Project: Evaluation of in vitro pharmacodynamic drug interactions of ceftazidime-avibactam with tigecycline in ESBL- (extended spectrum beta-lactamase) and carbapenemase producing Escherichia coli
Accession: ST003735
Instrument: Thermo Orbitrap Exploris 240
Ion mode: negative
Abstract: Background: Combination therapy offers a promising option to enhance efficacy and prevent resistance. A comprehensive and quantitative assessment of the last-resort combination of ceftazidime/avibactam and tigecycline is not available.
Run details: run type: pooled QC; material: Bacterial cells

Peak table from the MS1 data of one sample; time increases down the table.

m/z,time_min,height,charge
147.9467,8.16,2.2e5,-
73.0296,8.17,2.6e5,-
221.0309,8.17,2.2e5,-
127.0015,8.18,3.3e5,-
585.3435,8.18,3.0e5,1
136.8633,8.19,4.6e5,-
132.8680,8.20,1.9e6,-
123.9022,8.20,1.1e6,-
125.9002,8.20,4.3e5,-
245.8452,8.20,3.0e5,1
127.8975,8.20,1.8e5,-
249.8407,8.20,1.2e5,-
89.0245,8.22,1.1e6,-
61.9884,8.23,1.3e6,-
125.8993,8.23,2.6e5,-
234.9760,8.25,3.4e5,-
61.0183,8.26,1.8e6,-
240.9699,8.27,4.5e5,-
60.0174,8.28,2.3e6,-
244.9655,8.28,1.8e5,-
89.0245,8.29,1.1e6,-
180.9238,8.29,9.0e5,-
242.9667,8.29,2.5e5,-
83.0252,8.30,6.5e5,-
121.0297,8.30,1.4e5,-
180.9238,8.32,9.3e5,1
112.9859,8.32,4.5e5,-
127.8975,8.32,1.6e5,-
61.0182,8.33,1.9e6,-
123.9023,8.33,1.1e6,-
227.7938,8.33,4.5e5,-
89.0245,8.34,1.1e6,-
155.8744,8.34,1.5e5,-
146.9662,8.35,7.2e5,-
184.9190,8.35,1.3e5,-
61.9884,8.36,2.1e6,-
61.0182,8.36,2.0e6,-
162.9401,8.36,4.2e5,-
73.0296,8.36,2.6e5,-
236.9715,8.36,1.4e5,-
